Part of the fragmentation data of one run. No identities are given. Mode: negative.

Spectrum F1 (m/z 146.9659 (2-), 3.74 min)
61.988 (100)
146.966 (2)

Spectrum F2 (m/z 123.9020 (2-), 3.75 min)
123.902 (100)
121.522 (1)
82.030 (1)
94.985 (1)
62.717 (1)
56.378 (1)
63.790 (1)
54.892 (1)
80.042 (1)
52.806 (1)
58.501 (1)

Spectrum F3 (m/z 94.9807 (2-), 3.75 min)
94.981 (100)
79.957 (22)
96.853 (1)
91.404 (1)
64.083 (1)
111.615 (1)
76.860 (1)
110.826 (1)
69.076 (1)
52.387 (1)
103.156 (1)
87.583 (1)
67.539 (1)
50.922 (1)
50.754 (1)
77.633 (1)
54.566 (1)

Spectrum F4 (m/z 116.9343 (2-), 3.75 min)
116.934 (100)
99.926 (74)
73.029 (4)

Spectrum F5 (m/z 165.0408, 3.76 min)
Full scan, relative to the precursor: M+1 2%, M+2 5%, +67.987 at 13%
149.010 (100)
165.041 (34)
74.990 (5)
93.001 (3)
121.030 (3)
91.022 (1)
96.960 (1)

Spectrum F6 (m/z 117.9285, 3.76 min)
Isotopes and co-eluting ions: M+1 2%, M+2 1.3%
117.929 (100)
100.926 (9)
50.350 (1)
103.475 (1)
59.637 (1)
85.139 (1)

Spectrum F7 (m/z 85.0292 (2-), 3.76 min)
85.029 (100)
69.895 (10)
91.938 (9)
67.317 (9)
69.635 (8)
55.192 (8)
57.240 (8)
55.216 (8)
50.327 (8)
56.430 (8)
52.809 (7)
53.498 (7)

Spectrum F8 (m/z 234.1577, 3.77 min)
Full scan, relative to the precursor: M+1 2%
234.158 (100)
123.867 (1)
204.029 (1)
93.082 (1)
75.937 (1)
93.019 (1)
66.073 (1)
77.949 (1)

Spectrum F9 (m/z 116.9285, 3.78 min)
116.929 (100)
99.926 (10)
73.029 (1)

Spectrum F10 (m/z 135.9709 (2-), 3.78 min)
135.971 (100)
80.965 (7)
109.942 (5)
105.960 (3)
79.957 (1)
74.238 (1)

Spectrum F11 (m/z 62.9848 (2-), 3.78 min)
62.985 (100)
62.992 (31)

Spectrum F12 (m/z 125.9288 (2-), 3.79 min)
125.929 (100)
91.632 (2)
67.442 (1)
61.905 (1)
75.959 (1)
82.446 (1)
95.259 (1)
83.236 (1)
86.979 (1)
133.280 (1)
70.813 (1)
74.953 (1)
66.029 (1)
57.351 (1)
52.245 (1)
76.235 (1)
71.153 (1)
74.580 (1)
74.331 (1)

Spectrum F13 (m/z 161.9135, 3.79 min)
115.921 (100)
161.914 (32)
99.926 (2)
136.984 (1)
61.988 (1)

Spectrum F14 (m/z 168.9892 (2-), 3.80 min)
168.990 (100)
159.175 (9)
164.977 (8)
84.345 (8)
133.757 (8)
63.016 (8)
60.635 (7)
135.841 (7)
186.350 (7)
119.326 (7)
53.431 (7)
140.768 (7)
105.792 (7)
115.364 (7)
121.718 (7)
130.509 (7)
87.317 (6)
60.848 (6)
61.580 (6)
58.874 (6)
65.077 (6)
55.329 (5)

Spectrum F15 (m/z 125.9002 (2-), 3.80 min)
125.900 (100)
128.853 (1)
97.738 (1)
121.265 (1)
136.345 (1)
110.731 (1)
119.622 (1)
64.390 (1)
50.815 (1)
114.584 (1)
60.319 (1)
116.816 (1)
68.247 (1)
63.032 (1)
64.249 (1)
65.258 (1)

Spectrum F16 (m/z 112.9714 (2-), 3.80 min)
112.972 (100)
68.995 (16)
81.953 (10)
134.394 (1)
82.805 (1)
122.000 (1)
99.405 (1)
116.186 (1)
111.223 (1)
120.436 (1)
104.876 (1)
83.746 (1)
100.575 (1)

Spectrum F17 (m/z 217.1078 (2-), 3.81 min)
131.035 (100)
217.108 (51)
137.024 (31)
87.045 (9)
214.885 (5)
99.577 (4)
212.505 (4)
85.557 (4)
109.941 (4)
66.677 (4)
117.233 (4)
57.762 (4)
104.752 (4)
93.891 (4)
68.440 (4)
55.212 (4)
66.813 (4)
56.872 (4)
204.055 (4)
60.517 (3)
70.235 (3)
105.142 (3)
54.491 (3)
55.174 (3)

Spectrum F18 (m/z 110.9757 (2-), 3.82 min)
110.976 (100)
79.957 (9)
95.952 (2)
80.965 (2)

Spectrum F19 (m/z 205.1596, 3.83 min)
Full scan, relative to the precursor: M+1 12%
205.160 (100)

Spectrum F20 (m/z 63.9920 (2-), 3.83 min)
63.992 (100)
63.962 (1)

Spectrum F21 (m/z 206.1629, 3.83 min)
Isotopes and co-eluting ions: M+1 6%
206.163 (100)

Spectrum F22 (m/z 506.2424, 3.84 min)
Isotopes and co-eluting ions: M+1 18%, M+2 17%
61.988 (100)
423.111 (8)
162.083 (8)
259.162 (7)
223.953 (7)
127.928 (7)
56.907 (6)
57.049 (5)

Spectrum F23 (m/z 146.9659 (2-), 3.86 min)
61.988 (100)
146.966 (3)

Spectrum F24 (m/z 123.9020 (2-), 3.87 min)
123.902 (100)
91.634 (1)
132.438 (1)
82.648 (1)
50.941 (1)
95.664 (1)
100.116 (1)
79.811 (1)
75.029 (1)
101.910 (1)
52.212 (1)
65.825 (1)
95.589 (1)
84.394 (1)
58.637 (1)
60.695 (1)

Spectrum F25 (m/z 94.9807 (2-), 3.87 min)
94.981 (100)
79.957 (29)
78.254 (1)
91.632 (1)
82.968 (1)
76.663 (1)
67.467 (1)
71.678 (1)
107.184 (1)
55.892 (1)
61.700 (1)
51.681 (1)
72.881 (1)
51.677 (1)

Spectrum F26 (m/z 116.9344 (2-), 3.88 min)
116.934 (100)
99.926 (76)
73.029 (5)

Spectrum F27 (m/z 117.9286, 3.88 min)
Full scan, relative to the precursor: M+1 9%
117.929 (100)
100.926 (8)
76.309 (1)
96.322 (1)
69.010 (1)
59.630 (1)
64.625 (1)
76.708 (1)

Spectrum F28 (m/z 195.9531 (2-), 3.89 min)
110.976 (100)
61.988 (9)
216.862 (3)
204.082 (2)
114.730 (2)
188.739 (2)
155.648 (2)
148.052 (2)
51.914 (2)
84.703 (2)
61.703 (2)
56.953 (2)
74.767 (2)
72.059 (2)
57.625 (2)

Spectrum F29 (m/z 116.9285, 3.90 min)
116.929 (100)
99.926 (10)
73.029 (1)

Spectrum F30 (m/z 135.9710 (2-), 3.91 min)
135.971 (100)
80.965 (6)
109.942 (6)
105.960 (2)

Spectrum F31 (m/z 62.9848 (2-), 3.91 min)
62.985 (100)
62.992 (30)

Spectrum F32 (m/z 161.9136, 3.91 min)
115.921 (100)
161.914 (31)
61.988 (3)
110.074 (1)
92.026 (1)
83.975 (1)
57.052 (1)

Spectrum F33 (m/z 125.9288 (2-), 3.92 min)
125.929 (100)
91.634 (2)
115.936 (2)
93.650 (2)
76.862 (2)
123.765 (2)
95.671 (2)
114.726 (1)
85.847 (1)
124.414 (1)
74.782 (1)
60.436 (1)
70.426 (1)
52.561 (1)
53.887 (1)
73.894 (1)

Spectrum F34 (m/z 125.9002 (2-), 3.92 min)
125.900 (100)
96.980 (1)
104.176 (1)
89.685 (1)
117.119 (1)
66.185 (1)
123.264 (1)
137.888 (1)
143.666 (1)
117.740 (1)
115.970 (1)
119.054 (1)
90.426 (1)
88.265 (1)
59.904 (1)
53.017 (1)
52.631 (1)

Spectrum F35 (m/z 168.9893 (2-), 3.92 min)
168.989 (100)
91.633 (15)
145.918 (8)
78.480 (7)
60.473 (7)
97.601 (7)
57.942 (6)
104.893 (6)
112.776 (6)
67.219 (6)

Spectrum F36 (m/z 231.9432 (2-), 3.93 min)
61.988 (100)
146.966 (42)
183.127 (7)
218.359 (6)
142.808 (6)
249.480 (5)
253.508 (5)
238.577 (5)
96.028 (5)
181.883 (5)
71.839 (5)
50.901 (5)
188.663 (5)
154.817 (5)
241.785 (5)
71.419 (5)
134.109 (5)
111.152 (5)
118.689 (5)
154.486 (5)
50.816 (4)
60.229 (4)
62.990 (4)
59.738 (4)

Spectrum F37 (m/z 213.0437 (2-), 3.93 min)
213.044 (100)
96.960 (56)
228.990 (5)
82.209 (5)
174.015 (5)
108.153 (5)
195.837 (5)
140.378 (4)
190.635 (4)
91.322 (4)
203.082 (4)
217.765 (4)
107.034 (4)
190.112 (4)
72.309 (4)
88.392 (4)
73.319 (4)
78.808 (4)
74.854 (4)
93.967 (4)
112.351 (4)
58.068 (3)
67.846 (3)
106.881 (3)
69.110 (3)
100.501 (3)
58.840 (3)
81.298 (3)
62.851 (3)

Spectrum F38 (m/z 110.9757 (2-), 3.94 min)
110.976 (100)
79.957 (8)
95.952 (2)
80.965 (1)

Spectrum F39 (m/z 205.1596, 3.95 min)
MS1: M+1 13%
205.160 (100)
103.957 (1)
120.911 (1)
160.998 (1)
114.867 (1)
59.898 (1)
53.013 (1)

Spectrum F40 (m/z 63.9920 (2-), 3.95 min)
63.992 (100)

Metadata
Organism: Mus musculus
Instrument: Thermo Exactive Plus Orbitrap
Preparation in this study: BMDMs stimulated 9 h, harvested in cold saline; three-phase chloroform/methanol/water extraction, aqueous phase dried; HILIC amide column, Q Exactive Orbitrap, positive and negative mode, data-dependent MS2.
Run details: time: 9 h; treatment: LPS; material: bone marrow-derived macrophages; method: HILIC, negative mode; genotype: wild type
Study: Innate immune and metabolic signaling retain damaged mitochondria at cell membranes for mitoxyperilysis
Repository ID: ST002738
